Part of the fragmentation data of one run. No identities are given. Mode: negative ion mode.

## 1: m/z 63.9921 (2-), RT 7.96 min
big peaks: 63.9921 | small peaks: 63.9619

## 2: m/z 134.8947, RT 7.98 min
big peaks: 134.8948 | small peaks: 99.9257

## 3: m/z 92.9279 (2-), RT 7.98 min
big peaks: 92.9280 | small peaks: 91.3336	77.9779	88.8612	75.7747	65.2608	97.9394	110.5854	87.5005	58.7223

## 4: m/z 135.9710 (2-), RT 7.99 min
big peaks: 135.9711 | mid-size peaks: 109.9421	80.9649 | small peaks: 105.9604	79.9571	69.7021	61.9877	106.3787	50.1559	55.2501

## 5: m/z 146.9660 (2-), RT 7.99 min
big peaks: 61.9879 | small peaks: 146.9663

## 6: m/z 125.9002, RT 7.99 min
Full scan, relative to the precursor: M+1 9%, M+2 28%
big peaks: 125.8999 | small peaks: 56.9798

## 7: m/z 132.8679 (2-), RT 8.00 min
big peaks: 132.8680 | small peaks: 141.1753	109.5424	65.2890	54.7392	154.5559	115.0900	89.2514	93.7440	73.2471

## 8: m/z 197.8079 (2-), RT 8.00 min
big peaks: 162.8393	197.8081	160.8423

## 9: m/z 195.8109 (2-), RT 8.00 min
big peaks: 160.8422	195.8111 | mid-size peaks: 124.0074 | small peaks: 152.0025	158.8470	79.9570

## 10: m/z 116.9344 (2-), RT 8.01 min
big peaks: 99.9258 | mid-size peaks: 59.0133	73.0292 | small peaks: 71.0498

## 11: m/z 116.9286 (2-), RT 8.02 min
big peaks: 116.9286 | mid-size peaks: 99.9258 | small peaks: 59.0133	71.0498	73.0291

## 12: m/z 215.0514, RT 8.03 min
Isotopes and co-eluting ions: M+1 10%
big peaks: 215.0515 | small peaks: 215.0113	215.0014

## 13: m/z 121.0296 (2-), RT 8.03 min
big peaks: 121.0296 | small peaks: 92.0268	61.9878

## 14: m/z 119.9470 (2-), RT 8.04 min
big peaks: 61.9879 | mid-size peaks: 119.9469 | small peaks: 79.9570

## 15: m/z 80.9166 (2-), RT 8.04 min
big peaks: 80.9166 | mid-size peaks: 80.9649

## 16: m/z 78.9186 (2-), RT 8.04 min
big peaks: 78.9186 | small peaks: 63.9620

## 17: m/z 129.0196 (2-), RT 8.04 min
big peaks: 85.0293	85.0657 | mid-size peaks: 129.0195	111.0450	55.1393

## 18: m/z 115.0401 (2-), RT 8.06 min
big peaks: 115.0401	71.0499 | mid-size peaks: 69.0342	71.0135 | small peaks: 113.0246	97.9313

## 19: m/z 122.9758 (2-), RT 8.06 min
big peaks: 122.9759	79.9571	94.9808 | small peaks: 64.9698	59.0132

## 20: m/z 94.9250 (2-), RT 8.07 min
big peaks: 94.9250	79.9571 | small peaks: 76.9697	80.7119	51.7623	55.6903	109.9425

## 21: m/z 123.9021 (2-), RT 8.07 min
big peaks: 123.9021 | small peaks: 79.9570

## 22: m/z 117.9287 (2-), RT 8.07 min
big peaks: 117.9288 | mid-size peaks: 100.9259

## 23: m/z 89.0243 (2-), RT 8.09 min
big peaks: 89.0243 | small peaks: 94.1795	76.3046	73.4726	71.4577	68.2911	64.5245	65.6830	50.5554	51.3379

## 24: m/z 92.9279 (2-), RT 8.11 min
big peaks: 92.9279 | small peaks: 77.9778	104.5070

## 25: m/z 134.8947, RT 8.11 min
big peaks: 134.8947 | small peaks: 99.9258

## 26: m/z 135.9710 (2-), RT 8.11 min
big peaks: 135.9711 | mid-size peaks: 109.9420	80.9650 | small peaks: 105.9604	79.9572	61.9879	91.6322	152.5475

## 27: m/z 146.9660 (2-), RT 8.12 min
big peaks: 61.9879 | small peaks: 146.9663

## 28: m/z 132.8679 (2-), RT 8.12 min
big peaks: 132.8680 | small peaks: 143.4633	135.5638	120.8822	97.2023	122.7593	122.0110	137.7127	58.9050	113.5345

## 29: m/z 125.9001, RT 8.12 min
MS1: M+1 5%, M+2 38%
big peaks: 125.8999 | mid-size peaks: 125.9289

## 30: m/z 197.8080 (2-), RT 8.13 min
big peaks: 162.8393	197.8081	160.8421

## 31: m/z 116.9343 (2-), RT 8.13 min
big peaks: 99.9258	59.0133 | mid-size peaks: 73.0291

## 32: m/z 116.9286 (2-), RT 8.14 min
big peaks: 116.9286 | mid-size peaks: 99.9258 | small peaks: 59.0133	73.0291

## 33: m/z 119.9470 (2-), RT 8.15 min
big peaks: 61.9878 | small peaks: 119.9471	79.9570

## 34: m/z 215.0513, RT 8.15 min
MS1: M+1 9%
big peaks: 215.0516 | small peaks: 215.0116	215.0019	215.1650

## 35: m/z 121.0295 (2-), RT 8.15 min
big peaks: 121.0296 | small peaks: 61.9878	89.7273	53.2390	73.1436

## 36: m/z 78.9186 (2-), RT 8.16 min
big peaks: 78.9186 | small peaks: 63.9619

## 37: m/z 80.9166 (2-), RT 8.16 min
big peaks: 80.9166 | small peaks: 91.6325

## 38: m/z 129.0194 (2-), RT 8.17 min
big peaks: 85.0293	129.0194 | mid-size peaks: 85.0656	68.9978	91.6336 | small peaks: 111.0453	57.0338	86.0975	57.6787	145.0457

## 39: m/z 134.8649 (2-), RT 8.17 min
big peaks: 134.8655 | small peaks: 99.9258

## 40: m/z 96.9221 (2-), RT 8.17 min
big peaks: 96.9221 | small peaks: 69.0341	55.0184	56.1390	86.7069	107.1507	60.8050	101.3005	113.5650	98.6530

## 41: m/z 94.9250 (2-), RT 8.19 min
big peaks: 94.9250 | mid-size peaks: 79.9571 | small peaks: 67.0297

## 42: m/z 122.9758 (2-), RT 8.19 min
big peaks: 122.9758	79.9571	94.9808 | small peaks: 64.9697

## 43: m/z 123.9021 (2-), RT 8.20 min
big peaks: 123.9021 | small peaks: 79.9571

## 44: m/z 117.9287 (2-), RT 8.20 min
big peaks: 117.9288 | mid-size peaks: 100.9259 | small peaks: 59.0132	60.0166	131.4472

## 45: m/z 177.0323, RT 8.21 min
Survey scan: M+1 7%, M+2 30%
big peaks: 177.0323	118.8494	107.0379	85.9110

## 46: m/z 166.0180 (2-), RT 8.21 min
big peaks: 166.0182	138.0561 | mid-size peaks: 108.0456	79.9571	106.9808 | small peaks: 136.0405	138.0199	80.9650	124.0074	88.0007

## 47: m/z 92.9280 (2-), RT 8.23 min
big peaks: 92.9280 | small peaks: 93.0345

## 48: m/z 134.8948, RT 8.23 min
big peaks: 134.8948 | small peaks: 99.9259

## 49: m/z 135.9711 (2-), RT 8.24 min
big peaks: 135.9711 | mid-size peaks: 109.9421	80.9650 | small peaks: 105.9604	108.0453	50.1555	57.7820

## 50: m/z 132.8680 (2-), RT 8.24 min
big peaks: 132.8680 | mid-size peaks: 132.9003

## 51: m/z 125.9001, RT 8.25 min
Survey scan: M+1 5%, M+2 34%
big peaks: 125.8999 | mid-size peaks: 125.9289

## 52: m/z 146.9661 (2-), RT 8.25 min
big peaks: 61.9878

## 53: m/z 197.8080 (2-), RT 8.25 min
big peaks: 162.8393	197.8080	160.8422 | mid-size peaks: 171.1028

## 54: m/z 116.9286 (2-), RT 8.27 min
big peaks: 116.9286 | mid-size peaks: 59.0133	99.9258 | small peaks: 73.0291

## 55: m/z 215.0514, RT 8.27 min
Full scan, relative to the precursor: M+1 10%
big peaks: 215.0516 | small peaks: 59.0132

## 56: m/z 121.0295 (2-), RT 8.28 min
big peaks: 121.0296 | small peaks: 92.0268	61.9878	95.0092

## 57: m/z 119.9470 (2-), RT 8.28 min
big peaks: 61.9878 | small peaks: 119.9472	79.9572	91.6315	91.6348

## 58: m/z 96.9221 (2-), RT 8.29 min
big peaks: 96.9221 | small peaks: 55.0184	58.8871	107.3247	63.0302	56.0248	54.3276	64.8922	56.5848

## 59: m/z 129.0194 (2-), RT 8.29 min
big peaks: 85.0293 | mid-size peaks: 129.0194 | small peaks: 85.0656	111.0454	90.1340	118.1868	126.9076	104.5320	106.9604	120.2630

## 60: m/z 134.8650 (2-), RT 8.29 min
big peaks: 134.8655 | small peaks: 99.9258

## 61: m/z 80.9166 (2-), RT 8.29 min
big peaks: 80.9166 | small peaks: 80.9649

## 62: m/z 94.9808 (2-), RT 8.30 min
big peaks: 94.9808	79.9571

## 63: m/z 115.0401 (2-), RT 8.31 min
big peaks: 115.0401	71.0498 | mid-size peaks: 69.0342	71.0134 | small peaks: 113.0246	97.9314

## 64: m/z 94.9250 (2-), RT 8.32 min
big peaks: 94.9250 | mid-size peaks: 79.9571 | small peaks: 67.0297

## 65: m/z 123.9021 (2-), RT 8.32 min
big peaks: 123.9021 | small peaks: 79.9571

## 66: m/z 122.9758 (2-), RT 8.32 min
big peaks: 122.9759	79.9571	94.9808 | small peaks: 64.9697

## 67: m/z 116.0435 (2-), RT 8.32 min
big peaks: 116.0435	72.0532	99.9258 | mid-size peaks: 70.0375	72.0168 | small peaks: 69.0341	71.0498	98.0247	114.0279	71.0135

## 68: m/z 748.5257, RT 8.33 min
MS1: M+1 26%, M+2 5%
big peaks: 281.2486	282.2521	255.2331	256.2364 | mid-size peaks: 152.9961	78.9587 | small peaks: 171.0066

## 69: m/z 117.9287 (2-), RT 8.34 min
big peaks: 117.9288 | mid-size peaks: 100.9259	59.0133 | small peaks: 60.0166	127.9807

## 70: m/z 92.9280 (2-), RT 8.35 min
big peaks: 92.9279 | small peaks: 93.0345

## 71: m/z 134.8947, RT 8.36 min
big peaks: 134.8947 | small peaks: 99.9258

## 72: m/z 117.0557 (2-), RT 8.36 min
big peaks: 59.0133	99.9258	117.0558 | small peaks: 73.0292

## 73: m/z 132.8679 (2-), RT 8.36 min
big peaks: 132.8680 | mid-size peaks: 132.9003 | small peaks: 133.0507

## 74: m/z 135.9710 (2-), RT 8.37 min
big peaks: 135.9711 | mid-size peaks: 109.9421	80.9650 | small peaks: 105.9604	79.9570	77.2154	111.6546

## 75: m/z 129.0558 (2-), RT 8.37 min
big peaks: 85.0293	129.0558 | small peaks: 144.0102	84.5640	89.1621	104.3838	114.7051	80.3858	82.2218	81.6805

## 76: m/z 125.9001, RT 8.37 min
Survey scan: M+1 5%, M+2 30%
big peaks: 125.8999 | mid-size peaks: 125.9289

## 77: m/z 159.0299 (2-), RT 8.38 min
big peaks: 87.0450	71.0498	123.9021	116.9286 | mid-size peaks: 114.9493	159.0303	115.0766	115.0401 | small peaks: 97.0658	99.9259

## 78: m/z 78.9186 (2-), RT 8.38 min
big peaks: 78.9186 | small peaks: 63.9620

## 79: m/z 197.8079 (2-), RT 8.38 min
big peaks: 162.8393	197.8081	160.8422 | small peaks: 171.1029

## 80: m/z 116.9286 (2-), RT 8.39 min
big peaks: 116.9286	59.0133 | mid-size peaks: 99.9258 | small peaks: 73.0292

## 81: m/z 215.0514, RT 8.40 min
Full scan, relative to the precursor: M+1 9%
big peaks: 215.0516 | small peaks: 94.9250	145.0022

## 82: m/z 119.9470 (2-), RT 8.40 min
big peaks: 61.9879 | small peaks: 119.9471	79.9570

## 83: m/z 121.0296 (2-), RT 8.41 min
big peaks: 121.0296 | small peaks: 61.9878	109.4147	73.5193	96.6190	123.5235	92.0266	139.7255	81.8639	78.9113

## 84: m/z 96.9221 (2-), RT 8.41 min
big peaks: 96.9221 | small peaks: 69.0341	55.0182	63.3567	76.5348	110.8909	92.2016	70.9893	61.8229	59.3296

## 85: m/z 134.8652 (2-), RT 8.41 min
big peaks: 134.8655 | small peaks: 99.9259

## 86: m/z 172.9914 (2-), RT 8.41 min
big peaks: 172.9915 | mid-size peaks: 98.0010 | small peaks: 79.9570	115.0400	97.0296	127.1128	111.0814	109.0294	59.0132	125.9961

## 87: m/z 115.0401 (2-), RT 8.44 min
big peaks: 115.0401	71.0498 | mid-size peaks: 69.0342	71.0135 | small peaks: 113.0245

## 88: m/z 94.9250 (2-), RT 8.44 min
big peaks: 94.9250 | mid-size peaks: 79.9571

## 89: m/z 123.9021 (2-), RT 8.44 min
big peaks: 123.9021 | small peaks: 79.9571

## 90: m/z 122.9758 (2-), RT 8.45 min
big peaks: 122.9759	79.9571	94.9808 | small peaks: 64.9698

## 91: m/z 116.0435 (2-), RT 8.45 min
big peaks: 116.0435	99.9258	72.0532 | mid-size peaks: 70.0375	98.0248 | small peaks: 72.0168	71.0498	71.0135	72.0451	69.0340

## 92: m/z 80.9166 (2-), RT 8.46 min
big peaks: 80.9166 | mid-size peaks: 80.9649

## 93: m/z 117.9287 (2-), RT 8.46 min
big peaks: 117.9288 | mid-size peaks: 59.0133	100.9259	60.0167 | small peaks: 91.6338	77.4803

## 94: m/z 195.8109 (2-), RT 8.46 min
big peaks: 160.8422	195.8111

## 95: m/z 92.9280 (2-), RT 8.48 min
big peaks: 92.9279

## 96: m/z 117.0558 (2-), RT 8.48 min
big peaks: 59.0133	117.0558	99.9258 | small peaks: 73.0291

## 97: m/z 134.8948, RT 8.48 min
big peaks: 134.8948 | small peaks: 99.9259

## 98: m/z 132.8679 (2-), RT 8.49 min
big peaks: 132.8680 | mid-size peaks: 132.9003

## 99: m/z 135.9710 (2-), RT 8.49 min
big peaks: 135.9711 | mid-size peaks: 109.9421	80.9649 | small peaks: 105.9604	92.0504	108.0455

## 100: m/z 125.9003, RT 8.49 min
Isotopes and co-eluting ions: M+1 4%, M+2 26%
big peaks: 125.8999 | small peaks: 56.9798

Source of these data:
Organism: Mus musculus
Instrument: Thermo Exactive Plus Orbitrap
Preparation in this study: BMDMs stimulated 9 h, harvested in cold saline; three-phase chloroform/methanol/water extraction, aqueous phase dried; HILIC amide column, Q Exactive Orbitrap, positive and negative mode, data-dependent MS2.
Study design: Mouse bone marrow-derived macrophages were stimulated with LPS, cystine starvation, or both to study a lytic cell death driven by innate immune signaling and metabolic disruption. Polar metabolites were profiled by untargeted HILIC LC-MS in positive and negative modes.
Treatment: cystine starvation
Genotype: wild type
Time: 9 h
Method: HILIC, negative mode
Material: bone marrow-derived macrophages
Project: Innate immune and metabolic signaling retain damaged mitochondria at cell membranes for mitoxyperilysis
